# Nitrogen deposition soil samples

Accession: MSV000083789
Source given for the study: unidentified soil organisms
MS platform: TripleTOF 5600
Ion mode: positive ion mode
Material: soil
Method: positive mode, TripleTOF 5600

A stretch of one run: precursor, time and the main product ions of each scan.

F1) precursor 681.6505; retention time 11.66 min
(100.1121,0.050),(117.1396,0.011),(364.3550,0.063),(381.3834,0.367),(382.3897,0.012),(627.6172,0.012),(645.6236,1.000),(646.6124,0.013),(663.6330,0.267),(664.4389,0.013),(681.6432,0.466)

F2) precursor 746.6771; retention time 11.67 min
(355.3015,0.035),(367.3016,0.019),(384.3236,0.365),(401.3501,0.314),(665.5884,1.000),(666.5944,0.055),(669.5978,0.019),(669.6193,0.016),(683.5975,0.224),(693.6265,0.020),(701.6108,0.510),(702.6165,0.013),(723.6018,0.362),(746.6841,0.064)

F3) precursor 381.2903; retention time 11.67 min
(77.0389,0.031),(94.0643,0.551),(102.1255,0.071),(119.0904,0.038),(136.1102,0.174),(213.1024,0.779),(255.1444,0.963),(255.1676,0.111),(297.1909,0.573),(297.2118,0.182),(339.2454,1.000),(381.2853,0.597)

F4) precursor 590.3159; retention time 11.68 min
(111.0429,0.129),(129.0509,0.104),(155.0706,0.152),(165.0916,0.118),(173.0812,0.331),(183.1005,0.114),(201.1139,0.238),(304.3032,0.213),(373.1818,0.310),(396.1692,0.122),(572.5303,0.146),(573.2659,0.527),(573.2947,1.000),(573.3971,0.311)

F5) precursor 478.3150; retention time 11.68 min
(46.0686,1.000),(60.0865,0.315),(88.1099,0.095),(107.0474,0.105),(133.0661,0.117),(147.0824,0.370),(181.0903,0.410)

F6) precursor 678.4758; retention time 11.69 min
(95.0509,0.063),(177.1217,0.143),(291.2291,0.146),(294.2463,0.367),(335.2485,0.078),(384.4003,0.168),(416.3801,0.131),(549.4854,0.251),(660.5126,0.110),(660.5543,0.165),(660.5979,0.550),(660.6505,0.110),(661.4385,0.495),(678.4781,1.000)

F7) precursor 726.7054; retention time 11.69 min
(100.1143,0.040),(364.3585,0.072),(381.3827,0.283),(384.3271,0.294),(401.3406,0.061),(401.3649,0.027),(645.6256,1.000),(649.6282,0.021),(649.6544,0.046),(649.6746,0.023),(663.6436,0.168),(665.5990,0.110),(681.6443,0.687),(718.5970,0.029)

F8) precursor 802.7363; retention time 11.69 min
(102.1292,0.739),(364.3589,0.284),(381.3803,0.777),(384.3227,0.182),(645.6469,0.142),(666.5868,0.144),(667.6038,0.457),(667.6270,0.216),(681.6183,0.146),(702.6085,0.148),(703.6141,0.148),(703.6347,0.098),(726.6254,0.301),(802.7382,1.000)

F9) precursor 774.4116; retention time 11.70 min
(74.0984,0.310),(384.3255,0.201),(401.3532,0.221),(642.4621,0.091),(665.5973,1.000),(667.6083,0.186),(683.5951,0.201),(683.6200,0.121),(685.6289,0.067),(693.6181,0.216),(697.6345,0.081),(701.6250,0.717),(729.6382,0.083),(774.4158,0.157)

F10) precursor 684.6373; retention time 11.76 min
(105.0735,0.056),(341.0114,0.048),(342.0179,0.079),(384.3245,0.288),(385.3304,0.112),(386.3373,0.465),(401.3470,0.124),(401.3804,0.052),(402.3647,0.039),(403.3680,0.140),(648.6387,0.181),(666.5884,0.210),(666.6404,0.071),(667.6054,1.000)

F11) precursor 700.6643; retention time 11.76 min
(105.0706,0.045),(355.2987,0.045),(358.3120,0.093),(375.3374,0.066),(384.3261,0.379),(386.3395,0.185),(401.3550,0.295),(403.3669,0.056),(641.5930,0.292),(664.6361,0.051),(665.5960,1.000),(682.6152,0.043),(683.6101,0.233),(700.6638,0.219)

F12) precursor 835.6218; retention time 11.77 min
(116.9689,0.077),(134.9801,0.040),(152.9841,0.021),(195.0354,1.000),(574.5091,0.034),(575.4818,0.023),(575.5199,0.114),(664.5823,0.037),(665.5533,0.031),(667.6009,0.031),(707.5948,0.032),(720.4704,0.019),(723.6046,0.086),(835.6298,0.529)

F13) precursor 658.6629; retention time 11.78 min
(105.0702,0.106),(122.0983,0.017),(358.3106,0.521),(359.3137,0.021),(375.3365,0.198),(386.3417,0.527),(403.3678,0.208),(640.5835,0.047),(641.5955,1.000),(642.5974,0.041)

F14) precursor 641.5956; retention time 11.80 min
(105.0700,0.351),(122.0978,0.031),(135.1205,0.019),(218.1406,0.021),(266.2496,0.017),(358.2847,0.157),(358.3084,0.920),(359.3098,0.027),(375.3329,0.214),(386.3389,1.000),(403.3644,0.258),(564.5604,0.025),(623.4330,0.018),(641.5869,0.850)

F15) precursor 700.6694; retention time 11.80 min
(105.0699,0.046),(355.3032,0.063),(358.3121,0.219),(375.3351,0.070),(384.3256,0.424),(386.3410,0.277),(401.3529,0.304),(403.3722,0.138),(641.5942,0.512),(664.5927,0.026),(665.5949,1.000),(682.6183,0.050),(683.6057,0.264),(700.6609,0.353)

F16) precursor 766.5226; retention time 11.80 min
(89.0621,0.026),(102.1293,0.064),(136.0634,0.164),(384.3232,0.081),(403.3676,0.073),(577.4955,0.088),(631.4516,0.046),(631.4702,0.319),(631.5004,0.103),(649.6324,0.023),(667.6012,0.071),(708.6219,0.121),(749.4858,0.075),(766.5229,1.000)

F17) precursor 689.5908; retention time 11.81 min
(164.0947,0.028),(359.3026,0.022),(360.3228,0.016),(387.3455,0.006),(404.3885,0.035),(671.6321,0.007),(687.4142,0.030),(689.5905,1.000)

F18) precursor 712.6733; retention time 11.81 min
(384.3183,0.208),(384.4017,0.038),(386.3403,0.360),(401.3447,0.123),(401.3636,0.104),(403.3802,0.117),(645.6208,0.066),(645.6539,0.082),(667.5689,0.159),(667.6085,1.000),(667.6627,0.050),(681.6567,0.067),(694.6536,0.085),(712.6781,0.370)

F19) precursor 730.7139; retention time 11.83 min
(105.0704,0.038),(384.3262,0.228),(385.3325,0.026),(386.3418,0.364),(401.3514,0.206),(403.3698,0.156),(414.3753,0.037),(641.5963,0.024),(667.6110,1.000),(685.6159,0.344),(694.6252,0.063),(695.6416,0.140),(712.6366,0.039),(713.6501,0.056)

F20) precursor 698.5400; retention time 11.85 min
(221.0815,0.070),(281.0546,0.050),(386.3464,0.102),(425.3349,0.049),(509.4879,0.277),(551.5004,0.058),(618.5387,1.000),(619.4863,0.043),(641.5970,0.050),(662.6015,0.112),(663.6038,0.057),(667.6081,0.109),(680.6149,0.433),(681.5905,0.068)

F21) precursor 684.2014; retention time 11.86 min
(105.0710,0.041),(281.0486,0.041),(341.0197,0.113),(355.2966,0.048),(383.3896,0.048),(384.3278,0.246),(386.3401,0.403),(401.3530,0.162),(403.3718,0.132),(429.0897,0.105),(648.6313,0.117),(666.6000,0.146),(667.6145,1.000),(667.6547,0.037)

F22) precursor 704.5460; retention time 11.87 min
(164.0929,0.122),(385.3288,0.021),(386.3262,0.022),(387.3319,0.018),(388.3507,0.028),(401.3461,0.019),(402.3535,0.020),(668.6048,0.094),(669.6111,0.082),(669.6393,0.031),(686.6253,0.023),(687.6199,0.065),(687.6483,0.029),(704.5419,1.000)

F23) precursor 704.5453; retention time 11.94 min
(164.0936,0.223),(384.3247,0.089),(385.3289,0.166),(386.3370,0.223),(387.3446,0.225),(388.3461,0.123),(402.3551,0.157),(403.3593,0.188),(404.3733,0.103),(667.6028,0.070),(668.6027,0.598),(669.6147,1.000),(687.6250,0.345),(704.5396,0.539)

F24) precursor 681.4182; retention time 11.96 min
(100.1128,0.046),(364.3572,0.108),(381.3837,0.389),(509.4949,0.012),(627.6111,0.012),(645.6276,1.000),(663.6367,0.282),(664.4634,0.013),(681.4194,0.092)

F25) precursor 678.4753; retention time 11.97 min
(71.0848,0.012),(147.0794,0.067),(177.1208,0.055),(291.2363,0.164),(335.2653,0.025),(549.4824,0.226),(661.4365,0.106),(661.4563,0.106),(678.4681,1.000)

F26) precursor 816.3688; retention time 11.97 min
(117.0722,0.090),(163.0765,0.112),(187.1618,0.076),(271.2151,0.076),(355.3087,0.149),(384.3228,1.000),(401.3522,0.435),(636.6064,0.210),(654.5951,0.130),(654.6148,0.118),(665.5977,0.452),(665.6349,0.072),(683.6124,0.121),(816.3779,0.540)

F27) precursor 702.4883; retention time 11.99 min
(105.0705,0.038),(355.2982,0.046),(356.3026,0.031),(384.3261,0.356),(385.3302,0.298),(386.3413,0.260),(401.3532,0.222),(402.3559,0.230),(403.3674,0.130),(639.5797,0.037),(666.5987,1.000),(667.6122,0.632),(684.6113,0.185),(685.6218,0.224)

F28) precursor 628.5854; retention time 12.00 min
(73.0455,0.065),(264.2607,0.123),(265.2536,0.062),(282.2712,0.189),(282.2802,0.238),(300.2937,0.065),(355.0688,0.214),(383.3219,0.037),(592.5487,0.368),(610.4282,0.187),(610.4614,0.140),(610.5584,0.210),(610.5745,1.000),(628.5793,0.943)

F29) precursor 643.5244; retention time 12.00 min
(360.3236,0.028),(564.4512,0.055),(643.5207,1.000)

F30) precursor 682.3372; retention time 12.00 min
(100.1124,0.042),(364.3553,0.048),(365.3604,0.050),(381.3830,0.188),(382.3893,0.237),(619.6135,0.014),(637.6551,0.011),(645.6316,0.044),(646.6301,1.000),(663.6469,0.013),(664.6410,0.274)

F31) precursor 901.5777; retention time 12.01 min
(339.2816,0.009),(531.2260,0.028),(531.2461,0.028),(559.2402,0.058),(563.2565,0.035),(591.1986,0.006),(591.2562,0.377),(591.3054,0.012),(622.2811,0.018),(623.2836,0.141),(707.6141,0.029),(869.5359,0.156),(869.5832,0.047),(901.5748,1.000)

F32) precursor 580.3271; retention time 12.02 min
(46.0684,0.129),(74.1016,0.141),(89.0579,0.308),(250.2462,0.172),(250.2574,0.086),(278.2867,1.000),(292.3051,0.186),(310.3123,0.288),(562.5271,0.258),(562.5478,0.775),(562.5660,0.258)

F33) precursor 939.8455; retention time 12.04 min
(358.3110,0.080),(375.3373,0.142),(384.3307,0.159),(401.3534,0.170),(639.5566,0.239),(639.5842,0.753),(647.6219,0.029),(724.5683,0.240),(724.6088,1.000),(725.6144,0.021),(921.8436,0.363),(939.8387,0.486)

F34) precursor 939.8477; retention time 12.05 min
(355.3095,0.015),(358.3086,0.150),(367.2950,0.010),(375.3101,0.018),(375.3370,0.144),(384.3226,0.139),(401.3192,0.014),(401.3515,0.124),(637.5669,0.016),(639.5796,1.000),(665.5814,0.044),(921.8235,0.163),(921.8544,0.070),(939.8466,0.800)

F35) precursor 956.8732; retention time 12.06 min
(358.3141,0.159),(375.3218,0.019),(375.3429,0.068),(384.3064,0.019),(384.3269,0.044),(401.3485,0.120),(639.5397,0.025),(639.5817,1.000),(665.5926,0.017),(921.8203,0.064),(921.8532,0.127),(939.8441,0.783),(939.8929,0.121),(956.8614,0.030)

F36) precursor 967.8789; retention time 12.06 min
(358.3140,0.292),(384.3225,0.360),(401.3501,0.833),(402.3585,0.147),(403.3615,0.147),(639.5612,0.260),(665.5749,0.452),(665.6028,0.680),(666.5995,0.322),(667.6034,1.000),(667.6305,0.190),(683.5991,0.192),(921.8182,0.178),(949.8525,0.270)

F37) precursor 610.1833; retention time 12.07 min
(73.0482,0.100),(147.0668,0.045),(221.0849,0.171),(267.0040,0.244),(281.0511,0.269),(326.9650,0.047),(338.3589,0.061),(355.0697,1.000),(371.1064,0.034),(400.9868,0.178),(415.0457,0.040),(592.5663,0.164),(592.6016,0.032),(610.1873,0.575)

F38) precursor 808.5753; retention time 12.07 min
(723.5987,1.000),(723.6542,0.073),(739.5686,0.059),(739.6039,0.102),(791.5167,0.040),(808.5776,0.194)

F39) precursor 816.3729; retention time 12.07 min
(99.0470,0.020),(163.0795,0.150),(189.0865,0.108),(305.1141,0.103),(369.3458,0.038),(723.5712,0.292),(723.6119,1.000),(808.6438,0.224),(816.3708,0.983)

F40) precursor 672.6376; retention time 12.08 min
(105.0723,0.103),(358.3116,0.131),(372.3282,0.430),(386.3478,0.417),(389.3424,0.168),(389.3578,0.105),(400.3586,0.191),(403.3680,0.213),(417.3733,0.152),(616.5452,0.105),(654.5878,0.163),(654.6030,0.081),(655.6088,1.000),(672.6324,0.110)

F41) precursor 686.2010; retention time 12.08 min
(105.0706,0.066),(355.0675,0.060),(356.3041,0.027),(384.3260,0.180),(385.3307,0.144),(386.3421,0.334),(387.3484,0.293),(401.3539,0.108),(402.3550,0.134),(403.3711,0.170),(404.3676,0.134),(641.6031,0.036),(668.6174,1.000),(669.6205,0.181)

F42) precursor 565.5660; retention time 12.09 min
(195.0331,0.096),(281.2940,0.347),(282.2808,0.995),(299.3025,0.090),(299.3135,0.134),(309.3292,0.712),(310.3076,1.000),(327.3448,0.328)

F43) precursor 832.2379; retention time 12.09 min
(147.0638,0.035),(207.0302,0.030),(221.0842,0.159),(266.9955,0.074),(281.0517,0.259),(295.0977,0.024),(341.0171,0.084),(355.0672,0.749),(415.0340,0.080),(429.0845,0.108),(503.0976,0.039),(503.1205,0.024),(577.1287,0.054),(832.2353,1.000)

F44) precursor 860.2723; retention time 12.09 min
(46.0674,0.079),(195.0384,0.325),(196.0384,0.145),(207.0315,0.075),(221.0864,0.366),(266.9890,0.085),(267.0075,0.381),(281.0464,0.606),(341.0317,0.215),(355.0605,1.000),(415.0493,0.158),(429.0978,0.214),(503.0957,0.116),(648.6522,0.264)

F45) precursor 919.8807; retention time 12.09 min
(100.1090,0.017),(355.3665,0.082),(355.3842,0.049),(381.3738,0.085),(381.3987,0.034),(619.5858,0.087),(619.6132,1.000),(901.8690,0.157),(901.8945,0.026)

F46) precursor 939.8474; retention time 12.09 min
(358.3007,0.050),(358.3204,0.078),(375.3356,0.145),(384.3169,0.129),(384.3385,0.092),(401.3434,0.102),(401.3639,0.057),(619.5882,0.019),(619.6480,0.038),(639.5823,1.000),(921.8165,0.034),(921.8737,0.069),(939.8344,0.652)

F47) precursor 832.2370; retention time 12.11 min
(147.0648,0.050),(207.0352,0.063),(221.0838,0.151),(267.0031,0.065),(281.0506,0.317),(295.0997,0.037),(326.9653,0.027),(341.0141,0.115),(355.0695,0.797),(400.9786,0.043),(415.0384,0.109),(429.0845,0.110),(503.0994,0.096),(832.2354,1.000)

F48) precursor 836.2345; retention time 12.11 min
(147.0631,0.097),(221.0868,0.113),(222.0853,0.086),(281.0474,0.100),(283.0463,0.155),(342.0232,0.068),(343.0146,0.068),(355.0714,0.332),(356.0708,0.225),(357.0727,0.260),(358.0677,0.260),(416.0433,0.112),(431.0900,0.110),(836.2277,1.000)

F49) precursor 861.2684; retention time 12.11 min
(46.0734,0.053),(195.0300,0.018),(283.0273,0.110),(683.6091,0.137),(861.2648,1.000)

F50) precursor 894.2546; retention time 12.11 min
(80.0507,1.000),(565.5749,0.045),(724.5828,0.280),(809.6412,0.107)

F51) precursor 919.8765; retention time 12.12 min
(100.1135,0.013),(338.3457,0.022),(355.3650,0.050),(364.3524,0.018),(364.3643,0.013),(381.3856,0.054),(619.6084,1.000),(620.6064,0.021),(645.6230,0.017),(901.8121,0.013),(901.8619,0.112),(919.8784,0.785)

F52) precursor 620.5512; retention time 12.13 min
(124.0037,0.015),(252.2734,0.019),(334.2427,0.111),(352.2509,0.105),(353.1317,0.024),(415.2385,0.021),(575.5732,0.016),(584.4590,0.035),(602.4449,0.025),(602.4785,0.087),(602.5212,0.017),(603.4030,0.023),(603.4555,0.017),(620.5536,1.000)

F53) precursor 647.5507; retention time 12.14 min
(100.1125,0.038),(136.1173,0.031),(297.2060,0.040),(339.2457,0.124),(360.3274,0.453),(366.3772,0.066),(381.2915,0.105),(381.3821,0.169),(383.3987,0.045),(402.3800,0.293),(426.4094,0.036),(444.4173,0.843),(588.5733,0.037),(647.5557,1.000)

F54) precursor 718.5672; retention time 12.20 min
(105.0703,0.015),(131.0863,0.016),(164.0932,0.012),(355.2980,0.055),(367.2990,0.021),(384.3258,0.436),(401.3523,0.355),(665.5957,1.000),(683.6072,0.233),(701.6164,0.482)

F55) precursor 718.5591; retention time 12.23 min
(105.0705,0.015),(117.0701,0.010),(131.0860,0.016),(164.0928,0.011),(355.2989,0.051),(367.3011,0.018),(384.3261,0.401),(401.3525,0.329),(665.5950,1.000),(683.6052,0.223),(701.6166,0.497),(718.5555,0.119)

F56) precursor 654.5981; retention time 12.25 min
(60.0458,0.025),(163.0742,0.025),(250.2495,0.020),(262.2517,0.141),(263.2387,0.030),(280.2637,0.121),(298.2711,0.082),(356.3530,0.061),(398.3645,0.031),(588.5676,0.026),(600.5725,0.041),(618.5742,0.174),(636.5896,1.000),(654.5959,0.782)

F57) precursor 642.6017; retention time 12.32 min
(264.2688,0.090),(268.2668,0.090),(276.2284,0.062),(282.2803,0.108),(300.2892,0.080),(318.2739,0.103),(360.3274,0.218),(386.3391,0.056),(387.3423,0.085),(558.2383,0.055),(563.4548,0.377),(606.5785,0.238),(624.5885,0.853),(642.5979,1.000)

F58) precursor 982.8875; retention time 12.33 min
(384.3253,0.230),(401.3517,0.259),(639.5726,0.141),(665.5923,1.000),(667.6063,0.246),(683.6031,0.132),(923.8311,0.083),(923.8932,0.053),(947.8022,0.053),(947.8412,0.110),(965.8609,0.870),(965.9218,0.069),(966.8496,0.085),(982.8868,0.132)

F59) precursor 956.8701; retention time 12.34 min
(375.3391,0.018),(384.3253,0.193),(401.3502,0.207),(402.3495,0.010),(639.5795,0.036),(665.5897,0.972),(666.6008,0.013),(683.5950,0.095),(683.6237,0.031),(921.8034,0.036),(921.8383,0.118),(939.8375,1.000),(956.8629,0.023)

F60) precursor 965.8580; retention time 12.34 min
(384.3249,0.213),(386.3432,0.022),(401.3479,0.216),(403.3659,0.025),(645.6360,0.038),(646.6243,0.106),(647.6373,0.111),(665.5989,0.782),(667.5944,0.038),(683.6237,0.044),(947.8320,0.080),(947.8661,0.039),(947.8946,0.026),(965.8587,1.000)

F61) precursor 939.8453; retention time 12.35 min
(358.3130,0.012),(375.3396,0.018),(384.3254,0.230),(401.3525,0.317),(639.5781,0.058),(665.5947,1.000),(666.6213,0.012),(683.6012,0.112),(683.6360,0.025),(921.8327,0.150),(923.8439,0.015),(939.8428,0.983)

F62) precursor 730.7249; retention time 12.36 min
(355.2984,0.059),(384.3217,0.291),(386.3376,0.406),(388.3468,0.065),(401.3465,0.233),(403.3611,0.178),(414.3600,0.057),(667.6029,1.000),(668.6171,0.063),(671.6249,0.120),(685.6136,0.428),(694.6297,0.103),(695.6431,0.136),(713.6481,0.054)

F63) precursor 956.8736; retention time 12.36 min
(384.3279,0.139),(401.3507,0.208),(639.5797,0.099),(665.5968,0.856),(666.5768,0.015),(683.5818,0.016),(683.5935,0.012),(683.6118,0.035),(921.8186,0.096),(921.8467,0.073),(939.8308,1.000),(939.8983,0.074),(940.8381,0.025),(956.8854,0.019)

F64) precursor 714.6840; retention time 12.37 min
(105.0710,0.048),(369.3214,0.012),(385.1537,0.016),(386.3426,0.883),(403.3655,0.316),(404.3766,0.010),(414.3767,0.043),(669.6288,1.000),(670.6191,0.029),(691.6061,0.274),(691.6526,0.055),(692.6342,0.010),(697.6764,0.033),(714.6806,0.407)

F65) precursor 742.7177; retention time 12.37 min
(74.0984,0.278),(382.3853,0.036),(386.3370,0.324),(401.3447,0.089),(403.3739,0.067),(647.6398,0.137),(665.5839,0.177),(665.6102,0.105),(669.6147,0.106),(669.6514,0.067),(683.6316,0.029),(683.6576,0.146),(697.6317,0.049),(742.7141,1.000)

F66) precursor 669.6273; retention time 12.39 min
(97.1040,0.012),(103.0529,0.010),(105.0692,0.128),(122.0939,0.024),(294.2761,0.012),(386.3372,1.000),(387.3606,0.027),(403.3639,0.298),(404.3728,0.015),(669.6190,0.561)

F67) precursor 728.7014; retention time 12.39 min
(60.0838,0.014),(105.0705,0.035),(265.2535,0.013),(384.3431,0.012),(386.3415,0.816),(402.1022,0.017),(403.3658,0.338),(647.6394,0.014),(665.6020,0.015),(665.6252,0.024),(669.6245,1.000),(670.6433,0.030),(683.6432,0.013),(728.6970,0.671)

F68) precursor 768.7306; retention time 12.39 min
(100.1120,0.229),(105.0743,0.032),(294.2752,0.013),(383.4009,0.031),(386.3428,1.000),(401.3463,0.125),(403.3689,0.382),(508.5099,0.053),(669.6228,0.683),(669.6448,0.302),(673.6885,0.040),(768.7289,0.695)

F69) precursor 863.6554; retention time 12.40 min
(116.9689,0.045),(134.9805,0.036),(195.0366,1.000),(386.3310,0.253),(595.3632,0.021),(723.5932,0.065),(863.6553,0.605)

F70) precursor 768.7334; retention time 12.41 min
(83.0882,0.017),(100.1124,0.205),(105.0699,0.021),(122.1013,0.024),(386.3359,0.409),(386.3715,0.030),(403.3665,0.260),(509.4920,0.027),(551.5181,0.015),(669.6290,0.708),(670.6547,0.017),(681.6637,0.022),(709.6583,0.023),(768.7281,1.000)

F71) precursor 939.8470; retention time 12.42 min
(355.2944,0.026),(375.3493,0.016),(384.3261,0.252),(401.3508,0.231),(639.5815,0.084),(639.6110,0.018),(665.5927,1.000),(683.5800,0.010),(683.6079,0.100),(921.8088,0.058),(921.8386,0.122),(922.8748,0.012),(939.8503,0.688)

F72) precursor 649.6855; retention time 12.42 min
(100.1122,0.144),(117.1404,0.027),(267.2622,0.017),(284.2927,0.021),(355.3789,0.020),(365.3877,0.020),(366.3719,0.248),(383.3976,1.000),(384.3904,0.016),(631.6380,0.018)

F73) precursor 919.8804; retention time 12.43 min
(364.3493,0.011),(381.3667,0.012),(381.3854,0.033),(619.6138,0.069),(645.6287,0.595),(663.6351,0.162),(901.8244,0.033),(901.8562,0.036),(901.8958,0.030),(901.9307,0.018),(919.8806,1.000)

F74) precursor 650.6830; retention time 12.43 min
(100.1128,0.204),(101.1174,0.030),(117.1402,0.016),(285.3034,0.041),(308.2952,0.032),(366.3660,0.213),(367.3705,0.317),(383.3988,0.780),(384.4013,1.000),(632.6608,0.030)

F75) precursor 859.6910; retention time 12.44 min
(116.9657,0.092),(158.1517,0.143),(195.0377,0.271),(381.3744,0.033),(383.3898,0.045),(469.3182,0.099),(647.6182,0.174),(647.6488,0.593),(647.6879,0.029),(665.6497,1.000),(723.5884,0.537),(723.6144,0.997),(723.6525,0.031),(859.6810,0.201)

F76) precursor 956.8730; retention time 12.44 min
(367.3032,0.023),(384.3263,0.348),(401.3544,0.432),(665.6030,0.998),(683.5951,0.046),(921.7943,0.018),(921.8436,0.162),(939.7827,0.036),(939.8179,0.163),(939.8502,1.000),(939.8979,0.073),(939.9278,0.054),(940.8525,0.181),(956.8851,0.073)

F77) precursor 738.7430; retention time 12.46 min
(364.3618,0.130),(367.1329,0.077),(381.3785,0.219),(383.3969,0.094),(639.6079,0.081),(643.6338,0.182),(647.6329,0.824),(647.6761,0.203),(649.6593,0.143),(665.6516,1.000),(670.6165,0.083),(675.6642,0.260),(679.6065,0.094),(693.6718,0.084)

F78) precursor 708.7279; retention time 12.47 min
(100.1117,0.023),(366.3745,0.067),(383.3988,0.262),(495.2601,0.016),(631.6491,0.031),(645.6234,0.061),(649.6580,1.000),(663.6505,0.014)

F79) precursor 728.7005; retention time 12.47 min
(384.3324,0.064),(386.3406,0.685),(401.3488,0.060),(403.3661,0.246),(647.6226,0.077),(649.6617,0.044),(665.5980,0.075),(665.6236,0.034),(669.6273,1.000),(670.6225,0.042),(683.6521,0.045),(708.5949,0.129),(708.6269,0.050),(728.6994,0.651)

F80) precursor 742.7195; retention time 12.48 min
(74.0981,0.311),(382.3782,0.067),(384.3279,0.104),(386.3383,0.112),(401.3469,0.095),(403.3705,0.068),(647.6222,0.178),(647.6423,0.202),(665.5954,0.282),(669.6198,0.225),(683.6299,0.223),(683.6620,0.153),(697.6408,0.140),(742.7162,1.000)

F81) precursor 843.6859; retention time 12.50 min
(116.9698,0.038),(143.1200,0.022),(158.1515,0.035),(159.1502,0.028),(195.0362,0.343),(366.3690,0.047),(383.3928,0.113),(384.3250,0.030),(649.6555,1.000),(682.6421,0.043),(723.5760,0.051),(723.6020,0.227),(780.7451,0.031),(843.6863,0.354)

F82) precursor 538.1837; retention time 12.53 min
(73.0478,0.117),(147.0668,0.219),(149.0619,0.091),(207.0293,0.128),(221.0851,0.095),(281.0503,0.708),(282.0515,0.362),(283.0487,1.000),(328.9667,0.234),(343.0144,0.227),(415.0333,0.094),(417.0392,0.376),(505.1000,0.361),(521.1366,0.160)

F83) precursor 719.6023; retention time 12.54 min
(105.0704,0.014),(355.3013,0.019),(356.3008,0.028),(368.3000,0.012),(384.3235,0.173),(385.3294,0.291),(401.3500,0.134),(402.3546,0.202),(665.5919,0.022),(666.5985,1.000),(684.6095,0.221),(701.6111,0.013),(702.6199,0.496),(719.6125,0.065)

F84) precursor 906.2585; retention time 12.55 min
(147.0649,0.029),(207.0308,0.034),(221.0846,0.114),(266.9984,0.035),(281.0501,0.139),(295.1027,0.040),(341.0172,0.193),(355.0681,0.351),(415.0379,0.036),(429.0864,0.473),(503.1067,0.033),(577.1380,0.017),(889.2270,0.025),(906.2542,1.000)

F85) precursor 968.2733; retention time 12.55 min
(80.0511,1.000),(341.0229,0.081),(384.3271,0.262),(385.3250,0.123),(386.3501,0.097),(401.3497,0.252),(402.3601,0.088),(665.5929,0.296),(666.6022,0.338),(667.6121,0.445),(668.5992,0.268),(668.6276,0.155),(950.8573,0.227),(968.2670,0.085)

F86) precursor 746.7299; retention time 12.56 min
(355.2997,0.033),(367.3049,0.018),(384.3252,0.321),(386.3373,0.013),(387.3400,0.015),(401.3530,0.277),(665.5966,1.000),(666.6028,0.029),(669.6156,0.028),(683.6063,0.203),(693.6263,0.012),(701.6156,0.504),(702.6333,0.016),(729.6459,0.019)

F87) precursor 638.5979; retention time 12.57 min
(100.1127,0.065),(339.3521,0.090),(352.3471,0.031),(356.3742,0.102),(366.3694,0.073),(381.3784,0.053),(381.3903,0.100),(382.3917,0.143),(593.5967,0.026),(602.5655,0.040),(620.5527,0.027),(620.5754,0.034),(620.6050,1.000),(638.6021,0.506)

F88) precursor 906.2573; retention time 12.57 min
(147.0653,0.024),(207.0321,0.033),(221.0837,0.107),(267.0015,0.032),(281.0506,0.124),(295.1042,0.033),(341.0177,0.158),(355.0692,0.315),(400.9862,0.019),(429.0873,0.418),(503.1007,0.024),(724.6013,0.020),(889.2345,0.022),(906.2557,1.000)

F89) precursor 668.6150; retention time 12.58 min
(262.2547,0.093),(268.2643,0.023),(280.2646,0.163),(298.2742,0.049),(370.3646,0.040),(385.3235,0.040),(386.3459,0.064),(387.3419,0.083),(401.3544,0.031),(614.5992,0.038),(632.5906,0.184),(650.6029,1.000),(650.6610,0.070),(668.6085,0.938)

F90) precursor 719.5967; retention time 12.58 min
(105.0700,0.012),(131.0861,0.011),(355.3023,0.019),(356.3032,0.024),(384.3258,0.187),(385.3285,0.263),(401.3521,0.129),(402.3550,0.207),(665.6001,0.025),(666.5991,1.000),(684.6129,0.214),(702.6213,0.524)

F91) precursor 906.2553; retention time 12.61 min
(147.0668,0.034),(207.0324,0.036),(221.0849,0.088),(266.9975,0.035),(281.0516,0.115),(295.1044,0.026),(341.0205,0.185),(355.0706,0.363),(400.9851,0.027),(415.0354,0.032),(429.0878,0.430),(503.1093,0.035),(724.6041,0.020),(906.2592,1.000)
